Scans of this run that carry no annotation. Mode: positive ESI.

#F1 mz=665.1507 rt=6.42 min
S (30-100%): [503.097; 303.049]
M (10-30%): [334.791]
W (0-10%): [201.054; 82.913; 91.039; 532.876; 85.029; 92.901; 86.966]

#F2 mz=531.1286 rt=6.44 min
S (30-100%): [303.049; 531.129]
M (10-30%): [416.132; 357.096]
W (0-10%): [242.114; 334.855; 334.818; 303.014; 229.084; 334.946; 187.038; 289.921; 187.776; 422.953; 366.319]

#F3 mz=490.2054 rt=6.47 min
S (30-100%): [416.131; 242.115]
M (10-30%): [298.104; 372.141; 328.151]
W (0-10%): [326.100; 198.126; 62.956]

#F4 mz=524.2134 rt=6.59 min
S (30-100%): [244.118; 270.169; 524.211]
M (10-30%): [196.096; 226.108; 169.110; 170.081; 334.834; 296.112; 210.112]
W (0-10%): [225.173; 184.073; 314.123; 370.185; 270.137; 371.193; 82.914; 251.114; 86.097; 506.199; 226.180; 311.174]

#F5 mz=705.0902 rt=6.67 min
S (30-100%): [219.028]
M (10-30%): [285.039; 329.046]
W (0-10%): [311.036; 85.029; 375.051; 269.044; 257.044; 55.019; 241.050; 201.018; 191.034; 303.050; 220.032; 243.028; 267.026; 347.057]

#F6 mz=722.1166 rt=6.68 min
S (30-100%): [219.029]
M (10-30%): [285.039; 375.052; 329.047; 311.035; 269.044; 334.867]
W (0-10%): [257.045; 85.029; 334.830; 687.080; 331.048; 201.018; 55.019; 191.034; 334.941; 105.942; 229.030; 347.054; 303.049; 493.983; 223.038]

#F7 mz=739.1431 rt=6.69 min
S (30-100%): [219.028; 285.038]
M (10-30%): [329.046; 687.081; 375.051; 331.044; 269.043; 303.050; 334.874; 659.086; 311.037]
W (0-10%): [257.044; 334.833; 245.027; 550.145; 625.074; 85.029; 641.075; 231.028; 208.987]

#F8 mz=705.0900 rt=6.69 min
S (30-100%): [219.028]
M (10-30%): [285.039; 329.046]
W (0-10%): [375.051; 311.035; 85.029; 269.047; 257.046; 241.050; 55.019; 201.018; 347.056; 283.043; 245.025; 331.044; 191.033; 243.028; 357.041; 313.052]

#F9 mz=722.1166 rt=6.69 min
S (30-100%): [219.028; 285.039]
M (10-30%): [329.046; 375.051; 311.035]
W (0-10%): [269.046; 257.046; 85.029; 241.049; 331.043; 687.076; 201.018; 303.050; 347.059; 55.019; 357.041; 243.029; 313.051; 625.081; 659.083; 220.032]

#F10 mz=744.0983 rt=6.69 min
S (30-100%): [727.070]
M (10-30%): [709.059; 681.064; 397.033; 325.031]
W (0-10%): [699.076; 223.000; 265.010; 353.026]

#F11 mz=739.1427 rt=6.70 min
S (30-100%): [219.029; 285.039]
M (10-30%): [687.078; 375.051; 329.046; 659.085; 331.046; 303.049; 269.045; 257.044; 311.036]
W (0-10%): [85.029; 347.057; 241.050; 705.094; 641.069; 625.080; 55.019; 413.067; 220.031; 243.028; 287.036]

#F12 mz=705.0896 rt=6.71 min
S (30-100%): [219.028]
M (10-30%): [285.039; 329.046; 375.051]
W (0-10%): [311.035; 257.045; 269.047; 241.049; 85.029; 55.019; 201.017; 191.034; 347.057; 245.025; 331.042; 243.028; 283.044; 303.049]

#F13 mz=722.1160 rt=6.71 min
S (30-100%): [219.028; 285.039]
M (10-30%): [329.046; 375.051; 269.046; 311.035]
W (0-10%): [257.045; 331.044; 241.049; 85.029; 303.049; 687.078; 347.057; 201.018; 55.019; 243.028; 357.041; 313.054; 283.044; 659.085; 223.039; 641.074]

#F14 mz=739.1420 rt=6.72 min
S (30-100%): [219.028; 285.039]
M (10-30%): [375.051; 687.076; 331.045; 269.046; 329.046; 659.083; 303.049]
W (0-10%): [311.036; 257.044; 85.029; 241.049; 641.073; 625.081; 705.091; 347.060; 191.033; 220.034; 201.019; 231.028; 243.028]

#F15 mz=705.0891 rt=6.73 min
S (30-100%): [219.028]
M (10-30%): [285.039; 329.046; 375.051]
W (0-10%): [311.036; 269.047; 257.046; 85.029; 55.019; 243.029; 241.049; 201.018; 191.034; 347.055; 283.043; 245.024; 231.028; 331.043; 215.034; 313.053; 223.039]

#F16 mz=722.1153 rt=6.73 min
S (30-100%): [219.029; 285.039]
M (10-30%): [375.051; 329.046; 269.046]
W (0-10%): [311.036; 331.044; 85.029; 257.045; 241.049; 687.079; 303.049; 347.058; 201.018; 659.086; 55.018; 191.034; 243.028; 220.032]

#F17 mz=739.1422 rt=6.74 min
S (30-100%): [219.029; 285.039]
M (10-30%): [375.052; 329.045; 687.074; 331.045; 659.085; 257.045; 269.043; 303.050; 347.055]
W (0-10%): [311.035; 85.029; 625.081; 201.018; 648.635; 357.042; 76.014; 241.050; 55.019; 68.920; 85.004]

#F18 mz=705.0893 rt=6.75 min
S (30-100%): [219.028]
M (10-30%): [285.039; 329.046; 311.036; 375.052]
W (0-10%): [257.046; 269.046; 85.029; 241.049; 347.057; 55.019; 191.034; 201.018; 245.026; 357.041; 331.044; 243.028; 223.038]

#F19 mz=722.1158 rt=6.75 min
S (30-100%): [219.028; 285.039]
M (10-30%): [329.045; 375.051; 311.036; 303.049]
W (0-10%): [269.044; 331.044; 257.043; 347.057; 241.049; 85.029; 243.028; 687.077; 191.033; 625.078; 659.082; 283.041; 339.031; 55.019; 267.029; 229.031]

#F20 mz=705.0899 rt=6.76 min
S (30-100%): [219.029]
M (10-30%): [285.039; 329.045]
W (0-10%): [311.036; 241.049; 85.029; 375.053; 257.045; 269.047; 347.058; 185.059; 55.019; 184.073; 196.041; 330.812; 201.018; 619.664; 674.056; 330.876; 245.025]

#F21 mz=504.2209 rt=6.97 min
S (30-100%): [430.147; 256.130]
M (10-30%): [312.120; 386.156; 334.832]
W (0-10%): [334.873; 268.131; 310.708; 245.077; 440.161; 342.166; 257.080; 356.883; 224.812; 76.874]

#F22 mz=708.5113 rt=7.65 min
S (30-100%): [551.328; 495.265; 607.390; 663.453]
M (10-30%): [439.202]

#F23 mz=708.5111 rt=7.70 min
S (30-100%): [551.328; 495.265; 607.390; 663.452]
M (10-30%): [439.202]

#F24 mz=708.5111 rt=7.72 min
S (30-100%): [551.328; 495.265; 607.390; 663.453]
M (10-30%): [439.203]

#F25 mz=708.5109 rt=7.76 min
S (30-100%): [551.328; 607.390; 495.265; 663.453]
M (10-30%): [439.202]

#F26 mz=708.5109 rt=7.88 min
S (30-100%): [551.328; 607.390; 495.265; 663.453]
M (10-30%): [439.203]

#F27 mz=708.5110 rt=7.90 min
S (30-100%): [551.328; 495.265; 607.390; 663.453]
M (10-30%): [439.202]

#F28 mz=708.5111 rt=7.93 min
S (30-100%): [551.328; 607.390; 495.265; 663.453]
M (10-30%): [439.203]

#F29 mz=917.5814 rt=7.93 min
S (30-100%): [639.277; 579.262; 917.574; 607.254; 885.551; 565.244; 621.266]
M (10-30%): [552.265; 503.243; 606.246; 551.272; 521.255; 899.542; 547.233]
W (0-10%): [799.550; 517.219; 580.269; 595.252; 638.276; 535.232; 480.251; 520.246]

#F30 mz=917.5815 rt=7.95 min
S (30-100%): [639.280; 579.262; 917.574; 607.254; 885.551; 621.270; 565.244]
M (10-30%): [552.266; 503.243; 606.246; 551.258; 521.255; 799.550]
W (0-10%): [547.234; 517.221; 580.269; 899.546; 595.254; 638.278; 535.229; 520.245; 589.249]

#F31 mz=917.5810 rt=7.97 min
S (30-100%): [639.279; 579.261; 917.573; 607.254; 885.550; 565.243; 621.269]
M (10-30%): [503.244; 552.265; 551.271; 606.245; 521.254]
W (0-10%): [799.550; 547.234; 899.538; 580.269; 517.223; 595.253; 638.273; 520.250; 480.251; 611.248]

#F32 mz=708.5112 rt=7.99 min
S (30-100%): [551.328; 495.265; 607.390; 663.453]
M (10-30%): [439.202]

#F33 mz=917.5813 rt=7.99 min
S (30-100%): [639.280; 579.261; 917.574; 885.551; 607.254; 621.270; 565.243]
M (10-30%): [503.243; 552.265; 606.247; 551.272; 521.254; 899.545]
W (0-10%): [547.232; 580.269; 799.548; 638.277; 517.221; 595.252; 520.248; 858.562; 535.228]

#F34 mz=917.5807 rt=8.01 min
S (30-100%): [639.280; 579.261; 917.574; 885.551; 607.254; 621.270; 565.244]
M (10-30%): [552.278; 503.243; 551.271; 521.254; 606.247; 799.550; 899.545]
W (0-10%): [580.269; 547.236; 517.221; 638.273; 535.232; 858.560; 595.253; 589.246]

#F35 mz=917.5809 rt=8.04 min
S (30-100%): [639.280; 579.261; 917.575; 607.254; 885.550; 565.244; 621.270]
M (10-30%): [552.278; 503.243; 551.271; 606.245; 521.255; 580.271; 799.549]
W (0-10%): [899.539; 547.236; 638.274; 517.222; 595.256; 520.243; 535.226; 561.256]

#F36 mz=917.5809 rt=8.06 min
S (30-100%): [639.280; 579.261; 917.574; 607.254; 885.551; 565.244; 621.270]
M (10-30%): [552.268; 503.243; 606.247; 551.271; 521.254; 580.269; 799.553; 899.541]
W (0-10%): [547.233; 638.271; 595.255; 517.223; 480.252; 535.228; 465.227]

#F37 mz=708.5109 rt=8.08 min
S (30-100%): [551.328; 607.390; 495.265; 663.452]
M (10-30%): [439.203]

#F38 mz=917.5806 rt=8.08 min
S (30-100%): [639.280; 579.261; 917.573; 607.254; 885.550; 621.270; 565.244]
M (10-30%): [503.243; 552.279; 606.245; 551.270; 521.253; 580.270]
W (0-10%): [799.551; 547.232; 899.542; 638.273; 517.221; 595.253; 535.233; 520.247; 480.253]

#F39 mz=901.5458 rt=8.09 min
S (30-100%): [623.248; 605.238; 901.543; 563.228]
M (10-30%): [622.240; 545.218]
W (0-10%): [547.232; 883.534; 607.254; 573.213; 873.549; 591.240; 575.266; 529.223; 589.244; 593.275; 595.252]

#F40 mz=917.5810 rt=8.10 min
S (30-100%): [639.280; 579.262; 917.574; 607.254; 885.551; 621.269; 565.244]
M (10-30%): [552.279; 503.245; 551.271; 606.246; 521.255; 547.233; 799.552; 580.270]
W (0-10%): [899.544; 638.271; 595.244; 517.225; 589.248; 480.251; 858.559]

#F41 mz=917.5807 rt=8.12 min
S (30-100%): [639.280; 579.262; 917.573; 885.551; 607.254; 621.270; 565.244]
M (10-30%): [503.244; 552.279; 551.269; 606.247; 521.254; 899.544; 547.233; 799.549]
W (0-10%): [580.269; 517.221; 595.253; 638.262; 535.228; 520.247; 589.247]

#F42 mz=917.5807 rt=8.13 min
S (30-100%): [639.280; 579.262; 917.573; 607.254; 885.551; 621.269]
M (10-30%): [565.244; 503.243; 552.278; 606.247; 551.270; 521.255; 799.552; 580.268]
W (0-10%): [899.541; 547.234; 517.221; 638.271; 595.253; 480.256; 535.237; 520.245]

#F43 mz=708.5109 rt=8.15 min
S (30-100%): [551.328; 607.390; 495.265; 663.453]
M (10-30%): [439.202]

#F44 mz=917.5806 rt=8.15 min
S (30-100%): [639.280; 579.261; 917.574; 885.551; 607.255; 565.244; 621.270]
M (10-30%): [552.266; 503.244; 551.271; 606.248; 521.253; 547.232; 899.540; 799.552]
W (0-10%): [580.269; 517.222; 638.274; 480.253; 595.254; 520.249; 535.229]

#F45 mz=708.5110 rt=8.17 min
S (30-100%): [551.328; 495.265; 607.390; 663.453]
M (10-30%): [439.203]

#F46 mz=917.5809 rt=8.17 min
S (30-100%): [639.280; 579.262; 917.575; 607.254; 885.551; 621.270; 565.243]
M (10-30%): [552.280; 503.243; 606.247; 551.270; 521.253]
W (0-10%): [899.541; 799.548; 547.231; 580.268; 517.220; 638.267; 595.251; 520.245; 480.252; 561.244]

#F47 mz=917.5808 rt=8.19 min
S (30-100%): [639.280; 579.261; 917.573; 607.254; 885.551; 621.270; 565.244]
M (10-30%): [503.244; 552.279; 551.270; 606.246; 521.253; 799.550; 899.543]
W (0-10%): [547.234; 580.267; 517.223; 638.274; 595.256; 480.252; 535.225; 309.279]

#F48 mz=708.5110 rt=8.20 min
S (30-100%): [551.327; 607.390; 495.265; 663.452]
M (10-30%): [439.203]

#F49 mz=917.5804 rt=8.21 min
S (30-100%): [639.280; 579.261; 917.573; 607.254; 885.550; 621.270; 565.244]
M (10-30%): [503.244; 552.278; 551.270; 606.247; 521.253]
W (0-10%): [547.233; 799.545; 580.270; 899.544; 517.222; 638.275; 520.246; 595.251; 589.245; 480.249]

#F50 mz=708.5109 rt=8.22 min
S (30-100%): [551.328; 495.265; 607.390; 663.452]
M (10-30%): [439.202]

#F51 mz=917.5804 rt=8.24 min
S (30-100%): [639.280; 579.261; 917.572; 607.254; 885.550; 621.271]
M (10-30%): [565.244; 552.278; 503.243; 606.247; 551.271; 521.253; 799.550]
W (0-10%): [547.232; 899.544; 638.273; 580.267; 858.563; 517.222; 595.252; 520.243; 589.237]

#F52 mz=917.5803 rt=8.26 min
S (30-100%): [639.280; 579.261; 917.573; 885.550; 607.254; 565.244; 621.271]
M (10-30%): [552.277; 503.243; 551.270; 606.247; 521.253; 547.232; 899.543; 799.548; 580.268]
W (0-10%): [638.273; 517.223; 595.257; 858.564; 520.247; 480.252]

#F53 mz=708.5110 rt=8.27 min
S (30-100%): [551.328; 607.390; 495.265; 663.453]
M (10-30%): [439.202]

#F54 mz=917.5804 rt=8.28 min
S (30-100%): [639.280; 579.262; 917.573; 607.254; 885.551; 621.270; 565.245]
M (10-30%): [552.278; 503.243; 606.247; 551.270; 521.254; 799.550; 580.269]
W (0-10%): [547.234; 899.545; 517.219; 595.256; 638.273; 561.253; 480.252; 535.229]

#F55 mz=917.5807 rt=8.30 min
S (30-100%): [639.281; 579.262; 917.572; 607.254; 885.551; 565.244; 621.271]
M (10-30%): [552.279; 503.244; 606.246; 551.270; 521.254; 799.552]
W (0-10%): [580.268; 899.550; 547.234; 638.270; 595.253; 480.251; 517.221; 520.248; 589.246]

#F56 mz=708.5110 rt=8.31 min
S (30-100%): [551.327; 495.265; 607.390; 663.452]
M (10-30%): [439.202]

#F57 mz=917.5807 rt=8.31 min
S (30-100%): [639.280; 579.261; 917.573; 607.254; 885.550; 621.272; 565.244]
M (10-30%): [552.277; 503.243; 551.268; 606.247; 521.254; 799.548]
W (0-10%): [547.233; 899.546; 580.268; 638.276; 517.221; 589.249; 595.253; 535.229; 520.247]

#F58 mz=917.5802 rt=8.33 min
S (30-100%): [639.281; 579.261; 917.572; 607.254; 885.551; 621.270; 565.244]
M (10-30%): [552.279; 503.243; 606.246; 551.272; 521.254; 799.550; 899.549]
W (0-10%): [547.232; 580.268; 638.277; 517.221; 595.249; 858.563; 561.248; 520.245]

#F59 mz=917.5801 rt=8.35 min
S (30-100%): [639.281; 579.261; 917.572; 607.254; 885.551; 621.270; 565.244]
M (10-30%): [552.279; 503.244; 551.269; 606.247; 521.254; 547.234; 799.549; 580.269]
W (0-10%): [899.544; 638.276; 517.222; 595.253; 480.254; 590.250; 561.238]

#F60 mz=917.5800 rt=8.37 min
S (30-100%): [639.281; 579.261; 917.573; 607.255; 885.550; 621.271; 565.244]
M (10-30%): [552.278; 503.243; 551.271; 606.249; 521.255; 799.553]
W (0-10%): [899.543; 580.270; 547.232; 517.223; 638.272; 595.246; 480.250; 520.244; 858.561]

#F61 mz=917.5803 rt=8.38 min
S (30-100%): [639.281; 579.261; 917.572; 607.254; 885.551; 565.244; 621.271]
M (10-30%): [552.278; 503.243; 606.247; 551.270; 521.255; 547.234; 799.551]
W (0-10%): [580.269; 899.543; 517.222; 638.273; 480.252; 589.248; 520.244; 858.569]

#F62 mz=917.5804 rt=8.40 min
S (30-100%): [639.280; 579.262; 607.254; 917.572; 885.551; 621.270; 565.244]
M (10-30%): [552.264; 503.243; 551.269; 606.247; 521.254; 547.234; 799.550]
W (0-10%): [899.542; 580.267; 517.221; 638.274; 595.252; 480.251; 561.230; 589.251]

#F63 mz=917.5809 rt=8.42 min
S (30-100%): [639.280; 579.262; 917.572; 607.254; 885.550; 621.270]
M (10-30%): [565.244; 552.279; 503.243; 606.247; 551.271; 521.255; 899.544]
W (0-10%): [580.268; 517.220; 799.552; 547.234; 638.274; 535.228; 595.252; 561.232; 520.246]

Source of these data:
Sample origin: Cypripedium reginae
MS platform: Orbitrap Fusion
Setting: botanical garden, adult live plants
Material: flower
Study: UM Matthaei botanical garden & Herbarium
